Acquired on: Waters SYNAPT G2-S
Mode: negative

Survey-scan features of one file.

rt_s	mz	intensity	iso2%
384	299.150	1.3e3	-
384	524.214	1.1e3	-
384	562.232	1.1e3	-
384	491.212	1.1e3	-
384	375.202	5.5e2	-
388	257.139	2.1e3	-
388	501.232	2.1e3	-
388	293.138	1.7e3	-
388	348.184	1.3e3	-
388	547.274	1.1e3	-
388	369.191	9.0e2	-
392	531.277	2.0e3	-
392	157.014	1.7e3	-
392	327.217	1.4e3	-
392	411.237	1.3e3	-
392	485.201	1.2e3	-
392	301.164	1.0e3	-
392	515.247	7.1e2	-
396	533.293	2.1e3	-
396	373.185	2.1e3	-
396	471.221	2.0e3	-
396	423.165	2.0e3	-
396	459.203	1.9e3	-
396	181.123	1.6e3	-
396	545.261	1.3e3	-
396	779.340	1.2e3	-
396	530.295	1.2e3	-
396	480.194	1.1e3	-
396	489.232	1.1e3	-
396	435.164	1.1e3	-
396	131.035	8.5e2	-
396	349.200	8.3e2	-
396	237.149	8.3e2	-
396	374.163	6.0e2	-
401	367.211	2.2e3	-
401	387.110	1.7e3	-
401	521.235	1.6e3	-
401	325.164	1.4e3	-
401	364.177	1.4e3	-
401	477.268	6.3e2	-
